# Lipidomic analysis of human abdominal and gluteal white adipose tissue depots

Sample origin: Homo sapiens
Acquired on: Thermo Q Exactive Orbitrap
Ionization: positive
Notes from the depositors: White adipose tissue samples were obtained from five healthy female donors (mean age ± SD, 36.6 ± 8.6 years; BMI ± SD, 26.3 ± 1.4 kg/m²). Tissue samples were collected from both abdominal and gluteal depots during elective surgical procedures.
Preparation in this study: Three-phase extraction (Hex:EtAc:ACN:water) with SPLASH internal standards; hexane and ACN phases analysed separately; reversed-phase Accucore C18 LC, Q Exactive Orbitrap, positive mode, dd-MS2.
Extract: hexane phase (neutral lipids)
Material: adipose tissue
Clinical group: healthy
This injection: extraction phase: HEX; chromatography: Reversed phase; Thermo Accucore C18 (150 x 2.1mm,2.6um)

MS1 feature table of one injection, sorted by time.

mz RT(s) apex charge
909.7520 1058 9.3e5 1
908.7508 1058 6.7e5 -
901.6470 1058 5.3e5 -
328.0818 1058 2.3e5 -
280.1628 1058 1.8e5 -
277.1284 1058 1.6e5 -
502.4116 1061 1.9e5 -
376.3061 1061 1.8e5 -
1128.3158 1063 1.1e6 1
968.7721 1063 9.3e5 1
419.2477 1063 2.7e5 -
309.2275 1063 2.2e5 -
393.2911 1063 1.7e5 -
878.7787 1066 1.4e6 1
861.7369 1066 7.9e5 -
551.5043 1066 3.5e5 -
843.8111 1066 3.4e5 -
453.3958 1066 2.0e5 -
887.6509 1069 7.9e5 -
913.7691 1069 4.9e5 -
774.7318 1069 3.6e5 -
842.6152 1069 2.3e5 -
861.6389 1071 1.2e6 1
942.7555 1071 1.2e6 1
913.6691 1071 8.3e5 1
786.6611 1071 3.3e5 -
548.5048 1071 2.8e5 -
948.7848 1071 2.3e5 -
299.2584 1071 2.0e5 -
353.2690 1071 1.6e5 -
886.7483 1074 1.1e6 1
331.0025 1074 2.8e5 -
305.3037 1074 2.4e5 -
291.2534 1074 1.4e5 -
773.6070 1076 1.6e6 1
825.6397 1076 1.0e6 1
945.8304 1076 7.1e5 -
273.1677 1076 3.2e5 -
281.2480 1076 2.9e5 -
634.8772 1076 2.3e5 -
702.8653 1076 1.7e5 -
253.2163 1076 1.7e5 -
312.3265 1076 1.5e5 -
413.2670 1079 1.3e6 -
965.7009 1079 6.9e5 1
939.7411 1079 6.6e5 1
973.8061 1079 2.7e5 -
804.6314 1079 1.6e5 -
312.2536 1079 1.5e5 -
799.6240 1082 1.4e6 1
776.7513 1082 7.9e5 1
747.5912 1082 7.8e5 1
946.8401 1082 7.3e5 1
885.6943 1082 4.2e5 1
283.2637 1082 2.7e5 -
751.6646 1082 2.7e5 -
778.6198 1082 2.4e5 -
343.1319 1082 2.1e5 -
624.8484 1082 1.8e5 -
369.8883 1082 1.4e5 -
583.8801 1082 1.4e5 -
994.7859 1084 1.1e6 1
936.8245 1084 6.9e5 -
859.6803 1084 4.2e5 1
251.2009 1084 3.1e5 -
335.1257 1084 2.7e5 -
938.8297 1084 2.4e5 -
437.8760 1084 1.9e5 -
738.6271 1084 1.8e5 -
639.5755 1084 1.8e5 -
277.1285 1084 1.6e5 -
940.7966 1084 1.6e5 -
913.7257 1087 1.0e6 1
902.7207 1087 7.4e5 -
858.7190 1087 6.4e5 1
436.3432 1087 3.9e5 -
877.6691 1087 3.2e5 -
842.6419 1087 3.2e5 -
908.8286 1087 3.1e5 1
488.8733 1087 2.8e5 -
556.8607 1087 2.4e5 -
425.1353 1087 2.2e5 -
406.2806 1087 2.2e5 -
372.3198 1087 1.9e5 -
270.9781 1087 1.7e5 -
385.1791 1087 1.5e5 -
944.8264 1090 1.0e6 -
941.6979 1090 8.3e5 1
327.0086 1090 7.5e5 -
939.6869 1090 7.1e5 1
851.6548 1090 5.5e5 1
911.7564 1090 4.8e5 -
873.7618 1090 3.6e5 -
975.7424 1090 3.3e5 1
951.7953 1090 3.0e5 -
379.9172 1090 2.4e5 -
910.8078 1092 9.1e5 1
887.7102 1092 7.5e5 1
802.7663 1092 6.8e5 1
868.6526 1092 4.2e5 -
